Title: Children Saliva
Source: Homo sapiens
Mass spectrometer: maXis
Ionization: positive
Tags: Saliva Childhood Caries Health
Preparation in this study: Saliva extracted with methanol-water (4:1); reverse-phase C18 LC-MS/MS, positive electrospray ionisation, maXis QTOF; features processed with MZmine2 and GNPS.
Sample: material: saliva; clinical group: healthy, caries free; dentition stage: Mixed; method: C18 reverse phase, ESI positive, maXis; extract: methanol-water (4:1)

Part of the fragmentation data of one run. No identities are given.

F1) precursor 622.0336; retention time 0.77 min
short (≤ 8 %):
252.9254
medium (8–33 %):
227.9268	232.9261	232.9928	267.9498	270.9208	289.9406	334.9536	351.9736	371.9571	393.9683	416.9510	432.7629	455.9961	476.0019	539.9890	571.5613
tall (> 33 %):
622.0275

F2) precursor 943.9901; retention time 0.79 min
short (≤ 8 %):
780.1522
medium (8–33 %):
774.1023	868.7662
tall (> 33 %):
944.0020

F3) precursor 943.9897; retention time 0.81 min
short (≤ 8 %):
325.3111	384.8287	642.5364	716.7752	782.9733
medium (8–33 %):
786.6933
tall (> 33 %):
943.9827

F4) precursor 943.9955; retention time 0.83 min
short (≤ 8 %):
401.1833	594.8920	692.7265	750.5464	814.6801	837.9221
medium (8–33 %):
601.0665	801.7501	854.8322	880.5362
tall (> 33 %):
943.9856

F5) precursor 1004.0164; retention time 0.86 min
short (≤ 8 %):
617.5603	817.6746	894.7437	946.1123
medium (8–33 %):
83.0280	228.1223	364.9967	551.6902	879.4818	944.9527	945.9942
tall (> 33 %):
943.9931	944.9981

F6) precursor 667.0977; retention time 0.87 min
medium (8–33 %):
227.9271	232.9186	245.9304	248.9155	268.9822	290.9262	309.9563	311.9564	336.9471	351.9753	376.0798	410.1250	537.2170	540.0019	593.9220	623.0477	623.1577
tall (> 33 %):
622.0370

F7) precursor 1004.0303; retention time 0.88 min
medium (8–33 %):
228.1255	565.9742	589.6774	593.2229	658.7297	664.0685	691.3558	746.3253	763.0287	862.6673	888.9270	943.5727	944.9874	945.0753	957.9792	966.0754	967.9463
tall (> 33 %):
943.9808

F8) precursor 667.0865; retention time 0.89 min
short (≤ 8 %):
290.9252	349.9499	365.0520	411.9816	413.9763	414.0356	455.9712	457.9898	475.9935	477.9957	540.0118	558.8490	602.7609	624.0268
medium (8–33 %):
162.9618	331.9544	623.0250
tall (> 33 %):
622.0293

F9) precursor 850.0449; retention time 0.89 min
short (≤ 8 %):
543.9446	811.0139
medium (8–33 %):
259.9467	340.9576	391.9320	563.9540	586.7554	637.7884	662.2936	675.9973	677.0299	808.9985
tall (> 33 %):
808.0153	850.0573

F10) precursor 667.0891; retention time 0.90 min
short (≤ 8 %):
250.9038	269.9345	289.9373	313.9453	329.9634	414.9546	473.9803	621.9271	643.2390
medium (8–33 %):
214.9954	351.9604	393.9645	415.9849	432.0713	455.9947	540.0112	623.0456
tall (> 33 %):
622.0268

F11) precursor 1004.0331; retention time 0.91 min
short (≤ 8 %):
660.9739
medium (8–33 %):
207.0672	485.8522	626.9753	652.9821	698.5538	818.9601	824.9330	939.7759	945.0010	948.2631	950.4807	968.8981	985.0458	986.0247
tall (> 33 %):
943.9854

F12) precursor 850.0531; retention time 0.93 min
short (≤ 8 %):
210.1735	484.8430	501.7440	543.9620	564.9606	809.9985
medium (8–33 %):
80.9498	324.8257	360.9395	489.7765	563.9678	675.9412	675.9913	679.7621	807.9169	809.0182	850.0408
tall (> 33 %):
808.0034

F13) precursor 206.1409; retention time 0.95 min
short (≤ 8 %):
137.9557
medium (8–33 %):
76.0843	117.9389	174.9872	186.9556	186.9731	188.1112
tall (> 33 %):
206.1375

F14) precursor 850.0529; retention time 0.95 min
medium (8–33 %):
209.0201	228.8607	320.9199	329.9868	431.9458	563.9714	622.0370	655.9769	676.0015	676.9821	679.0297	695.9808	809.0087	809.0591	809.4070	809.9935	850.0405
tall (> 33 %):
808.0004

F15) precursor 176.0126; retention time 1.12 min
medium (8–33 %):
106.9934	114.9744	116.9774	148.0158	159.0196
tall (> 33 %):
158.0024	158.9560	176.0126

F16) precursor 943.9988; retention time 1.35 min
short (≤ 8 %):
281.2045	476.0624	593.7155	666.0076
medium (8–33 %):
624.6823	765.8959	823.9570
tall (> 33 %):
943.9984

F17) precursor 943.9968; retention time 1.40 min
short (≤ 8 %):
429.8611	823.7147
medium (8–33 %):
453.8401	856.5146	858.0020	859.1532
tall (> 33 %):
943.9933

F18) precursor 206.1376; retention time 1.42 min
medium (8–33 %):
160.9974	162.9997	186.9577	188.1296
tall (> 33 %):
206.1368

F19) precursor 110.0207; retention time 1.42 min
medium (8–33 %):
87.0060	88.0193	89.5015	90.9026
tall (> 33 %):
98.5111

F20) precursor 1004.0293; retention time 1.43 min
short (≤ 8 %):
953.6262
medium (8–33 %):
383.2014	480.9531	788.0123	943.8584	943.9166	945.0140	945.9756	948.4980
tall (> 33 %):
943.9927

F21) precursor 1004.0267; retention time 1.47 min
short (≤ 8 %):
82.9483	432.7771	686.7988	692.8461	719.9759	815.6369	880.8269	914.8655	945.6345
medium (8–33 %):
921.9959	945.0234
tall (> 33 %):
943.9971

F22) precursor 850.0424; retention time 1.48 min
medium (8–33 %):
228.1154	258.9557	421.9079	433.9536	435.9840	439.9939	456.8297	488.9322	503.9367	564.0063	574.8096	654.9425	732.4473	740.7589	794.6318	809.0511
tall (> 33 %):
808.0006	850.0347

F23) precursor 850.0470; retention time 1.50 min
short (≤ 8 %):
349.9868	503.9522	504.2962	543.9589	563.9595	809.0555	813.7004
medium (8–33 %):
299.9351	504.9979	524.0065	583.9683	597.9662	676.0738	695.8759	808.9926	847.7545	850.0400
tall (> 33 %):
807.9954

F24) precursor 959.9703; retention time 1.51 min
medium (8–33 %):
337.1049	341.0316	583.0776	614.5762	633.0775	644.8522	681.9840	752.8723	789.1520	848.9447	903.5887	922.0173	958.0000
tall (> 33 %):
140.0684	268.8451	413.4809	959.9733

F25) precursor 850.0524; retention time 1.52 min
short (≤ 8 %):
480.9900	547.1868	750.0335	808.4747	809.7917	809.9245	815.0981
medium (8–33 %):
155.9851	385.7640	411.9442	460.9870	540.7882	664.7665	667.8276	683.7375	809.0063	850.0505
tall (> 33 %):
808.0073

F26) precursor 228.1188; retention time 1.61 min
short (≤ 8 %):
143.1212	211.0683
medium (8–33 %):
158.9659	163.9383	187.1669	204.9640
tall (> 33 %):
186.9557	228.1193

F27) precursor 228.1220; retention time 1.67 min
medium (8–33 %):
122.0978	187.9183
tall (> 33 %):
123.1173	128.9534	181.8508	186.9568	195.0940	204.9609	228.1226

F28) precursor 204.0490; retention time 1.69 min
short (≤ 8 %):
126.0858	184.9679
medium (8–33 %):
145.9299	186.9620	188.0237
tall (> 33 %):
187.0284	204.0490

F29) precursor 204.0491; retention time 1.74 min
medium (8–33 %):
156.1003	163.9380	186.9565	188.0303	189.0177	202.0130
tall (> 33 %):
187.0226	204.0457

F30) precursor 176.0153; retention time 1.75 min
short (≤ 8 %):
131.0148	146.9570
medium (8–33 %):
101.0591	106.9957	116.9798	117.9389	128.9547	133.9545	134.9871	158.0713	158.9603
tall (> 33 %):
158.0012

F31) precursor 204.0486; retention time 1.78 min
short (≤ 8 %):
172.0426
medium (8–33 %):
104.0558	111.0165	129.0606	149.0234	163.9388	174.1048	186.1067	186.9603	188.0329
tall (> 33 %):
187.0250	204.0491

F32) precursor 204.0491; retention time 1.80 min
short (≤ 8 %):
187.0924
medium (8–33 %):
114.9726	139.9889	172.0318	172.9899	187.0544
tall (> 33 %):
187.0201	204.0499

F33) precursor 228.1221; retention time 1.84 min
medium (8–33 %):
181.9502	184.0093	187.9587
tall (> 33 %):
186.9559	228.1183

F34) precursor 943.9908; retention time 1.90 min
short (≤ 8 %):
441.7098	530.7733	670.6721	788.6432	889.8900
medium (8–33 %):
339.9767	538.0856	840.5974	859.8627	896.9081
tall (> 33 %):
943.9868

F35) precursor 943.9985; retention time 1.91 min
short (≤ 8 %):
570.8096	708.7356	760.1141	922.0229
medium (8–33 %):
242.7864	297.1282	425.0239	582.7970	710.9524	711.7962	759.2679	780.7996	822.8435
tall (> 33 %):
943.9973

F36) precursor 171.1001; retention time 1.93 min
medium (8–33 %):
130.0063	131.0756
tall (> 33 %):
171.1006

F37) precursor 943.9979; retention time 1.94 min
short (≤ 8 %):
424.3565	670.7658	763.5651	805.5983	871.0267	894.6383	914.0302
medium (8–33 %):
228.1299	405.9055	420.7778	463.0611	470.7675	488.0862	639.8334	644.7266	660.9478	781.8044
tall (> 33 %):
943.9935

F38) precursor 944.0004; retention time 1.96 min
short (≤ 8 %):
629.6730	755.1524	933.5490
medium (8–33 %):
208.0815	327.0146	473.1625	551.9680	851.9323	873.7324	897.8636
tall (> 33 %):
943.9962

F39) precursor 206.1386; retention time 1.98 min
medium (8–33 %):
102.0566	127.9685	145.9148	184.9733	188.0271	188.1337	189.0147
tall (> 33 %):
206.1415

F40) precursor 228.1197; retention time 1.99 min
short (≤ 8 %):
145.9229
medium (8–33 %):
111.1133	137.9552	148.1613	168.9566	187.9605	188.0977	193.0119	209.9788
tall (> 33 %):
186.9536	228.1176

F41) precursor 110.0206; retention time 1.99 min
medium (8–33 %):
99.8574
tall (> 33 %):
99.0077

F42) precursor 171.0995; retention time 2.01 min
short (≤ 8 %):
130.9662	152.9353
medium (8–33 %):
113.0966	130.0078	152.0726
tall (> 33 %):
171.0976

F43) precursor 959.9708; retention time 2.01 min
short (≤ 8 %):
513.1970	514.7369	576.7368	802.2131
medium (8–33 %):
207.0847	452.9210	530.9318	669.6966	716.8502	763.1179	832.9257	901.8789	958.0064
tall (> 33 %):
959.9575

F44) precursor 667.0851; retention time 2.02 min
short (≤ 8 %):
265.9466	268.9851	326.9181	340.2547	455.9818	478.9551	482.9866	558.0243	559.0222	569.8303	571.7289	591.0930	630.2015
medium (8–33 %):
269.9348	477.0126	540.0006	623.0349
tall (> 33 %):
622.0292

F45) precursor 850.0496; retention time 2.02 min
medium (8–33 %):
228.1345	247.9270	299.9294	359.9352	411.9413	432.9678	443.9762	471.9630	480.9558	543.9652	563.9516	676.9711	678.6373	679.9203	809.0025	827.3104	850.0546
tall (> 33 %):
807.9950

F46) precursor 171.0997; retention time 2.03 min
short (≤ 8 %):
148.0177	153.0706	155.0672
medium (8–33 %):
130.0065	131.9298
tall (> 33 %):
171.0990

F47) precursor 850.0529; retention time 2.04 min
medium (8–33 %):
206.0843	226.1029	228.1105	231.0675	328.9624	414.0201	492.8774	504.0304	532.0762	545.0171	575.8907	628.9676	712.7902	728.8301	808.9976	809.1063
tall (> 33 %):
368.9928	808.0011

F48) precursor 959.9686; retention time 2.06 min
medium (8–33 %):
140.0666	372.0460	392.9309	460.9745	522.7166	583.9540	677.9802	695.0388	702.8468	727.6417	789.7474	799.8911	861.7640	886.9655	915.1348	922.0712
tall (> 33 %):
313.1107	959.9678

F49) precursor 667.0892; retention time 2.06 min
short (≤ 8 %):
228.1233	229.9212	292.9309	333.8685	351.8750	352.0166	415.9795	494.0176	546.0912	558.0060	610.2078	622.1024	622.1369
medium (8–33 %):
269.9297	287.9458	311.9405	623.0416
tall (> 33 %):
622.0243

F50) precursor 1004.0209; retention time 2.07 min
short (≤ 8 %):
189.9316	536.0350	781.9584	789.9637	856.5718	860.2153	944.9317
medium (8–33 %):
364.8526	508.8798	547.7586	659.9052	661.8293	745.8627	821.1182	848.8983	944.2380
tall (> 33 %):
943.9926	944.9865

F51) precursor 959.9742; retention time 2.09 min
medium (8–33 %):
599.1932	822.4171
tall (> 33 %):
171.1012	228.1192	319.8603	468.9313	672.7937	826.7110	829.9615	905.6283	922.0232	958.0068

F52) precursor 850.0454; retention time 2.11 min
medium (8–33 %):
329.2562	373.1700	411.9504	436.6786	442.7917	471.9445	507.8204	543.9630	603.0402	615.1456	635.9594	787.8543	807.8808	808.5964	809.0085	827.9489	850.0533
tall (> 33 %):
808.0087

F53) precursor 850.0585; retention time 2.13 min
short (≤ 8 %):
822.7467
medium (8–33 %):
276.9555	320.9144	505.0821	507.0861	507.9956	514.7324	516.9291	545.9668	635.9714	655.9910	675.9698	676.0114	676.9926	769.8348	807.9314
tall (> 33 %):
807.9999	808.9980

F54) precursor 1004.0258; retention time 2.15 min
short (≤ 8 %):
612.1205	693.9568	794.8948	854.8077	870.6180	900.8525	943.8936	947.0053
medium (8–33 %):
208.0919	405.9625	438.7978	557.7831	687.9323	754.6107	906.8252	918.8158	945.0268
tall (> 33 %):
943.9780

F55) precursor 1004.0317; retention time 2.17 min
short (≤ 8 %):
323.2201	430.8122	661.9360	943.8996	945.9716
medium (8–33 %):
83.0219	226.1062	228.1192	270.9578	415.9450	441.2960	608.7260	677.9654	804.9258	913.8251	923.0229	944.9851
tall (> 33 %):
943.9977

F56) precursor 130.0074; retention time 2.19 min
tall (> 33 %):
129.0553	129.9795	130.0032	130.0878

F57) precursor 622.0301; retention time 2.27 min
short (≤ 8 %):
164.9639	165.9477	170.9681	206.9705	230.9914	250.8419	254.9268	313.0952	332.9506	476.0010	479.0179	496.0010	540.0312	541.0104	561.9982	590.0244
medium (8–33 %):
393.9714
tall (> 33 %):
622.0286

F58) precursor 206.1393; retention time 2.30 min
medium (8–33 %):
102.0564	102.0740
tall (> 33 %):
206.1364

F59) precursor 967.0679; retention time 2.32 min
short (≤ 8 %):
321.9291	515.9957	677.9727	924.0280
medium (8–33 %):
789.9868	923.0188
tall (> 33 %):
922.0109

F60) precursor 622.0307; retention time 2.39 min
short (≤ 8 %):
254.9285	271.9337	274.9457	287.9516	289.9458	290.9369	293.8870	329.9684	342.8990	349.9606	391.9948	394.9716	413.9955	475.9915	477.9857	566.9111
medium (8–33 %):
540.0052
tall (> 33 %):
622.0286

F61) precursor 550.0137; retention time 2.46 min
short (≤ 8 %):
230.2159	472.1927	515.2640
medium (8–33 %):
115.9575	130.9377	169.0829	230.1163	287.1869	293.9472	303.1556	372.1633	515.2110	527.4890	538.5136
tall (> 33 %):
229.9209	526.9976

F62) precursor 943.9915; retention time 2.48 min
short (≤ 8 %):
701.8713	788.1978
medium (8–33 %):
275.2058	282.0781	430.7405	433.7977	526.0190	622.0224	642.6840	675.9485	718.9727	737.5073	812.6393	844.3224	869.8393
tall (> 33 %):
943.9864

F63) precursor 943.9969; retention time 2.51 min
short (≤ 8 %):
280.8823	602.0275	602.2600	900.9065	923.0011	928.3243
medium (8–33 %):
204.1063	281.2155	368.9885	441.0728	568.2345	627.7349	654.9798	659.0504	661.8707	855.9285	860.2404
tall (> 33 %):
943.9980

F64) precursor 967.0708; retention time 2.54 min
short (≤ 8 %):
196.1066	238.9506	290.9334	319.9328	321.9375	433.9480	565.9606	657.9706	677.9808	678.9808	791.0060	924.0081
medium (8–33 %):
789.9885	923.0032
tall (> 33 %):
922.0085

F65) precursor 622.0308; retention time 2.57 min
short (≤ 8 %):
228.9835	244.9874	249.9308	251.8956	270.9253	285.8512	311.9519	334.0519	334.9455	352.0512	457.0000	476.0033	476.9970	506.0667	540.0779
medium (8–33 %):
331.9554	540.0064
tall (> 33 %):
622.0301

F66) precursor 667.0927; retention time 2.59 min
short (≤ 8 %):
291.9691	351.9588	352.9437	438.0689	478.9215	478.9665	544.8594	558.0093	579.5882
medium (8–33 %):
415.9697	420.0561	455.9911	474.7716	477.9961	539.9981	623.0175	624.0399
tall (> 33 %):
622.0301

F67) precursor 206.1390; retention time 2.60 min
short (≤ 8 %):
105.0333	172.0410	179.0096
medium (8–33 %):
170.1212	188.1278
tall (> 33 %):
206.1404

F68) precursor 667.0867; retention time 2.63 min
short (≤ 8 %):
331.9467	433.9771	514.7844	558.0319	579.7745	610.1725	623.1052
medium (8–33 %):
228.1206	265.9375	271.9319	290.9254	350.9524	477.9848	501.5423	564.7613	623.0435	625.0024
tall (> 33 %):
622.0282

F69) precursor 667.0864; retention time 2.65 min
short (≤ 8 %):
199.0969	228.9104	229.9575	328.8603	370.9480	395.9678	420.1015	435.9751	477.1715	540.0062	615.6073	624.0237
medium (8–33 %):
336.0360	476.0012	494.1973	558.0230	623.0280
tall (> 33 %):
622.0247

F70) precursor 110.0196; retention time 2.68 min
short (≤ 8 %):
99.0091
medium (8–33 %):
77.9975
tall (> 33 %):
89.5077	98.5120	110.0193

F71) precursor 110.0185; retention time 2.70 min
tall (> 33 %):
87.0000	110.0195

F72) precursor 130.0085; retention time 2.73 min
medium (8–33 %):
102.0111	113.0614	114.9734	120.0212
tall (> 33 %):
130.0086

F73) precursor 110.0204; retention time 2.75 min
short (≤ 8 %):
91.0314	96.3703	97.5116	99.0218
medium (8–33 %):
87.0046	95.1745
tall (> 33 %):
98.5115

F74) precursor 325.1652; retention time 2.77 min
medium (8–33 %):
254.9581
tall (> 33 %):
162.0109	168.1503	245.1199	257.1425	264.1019	268.1741	283.0966	283.9911	285.2753	286.2961	307.0021	309.2362	323.1242	323.1779	323.2261
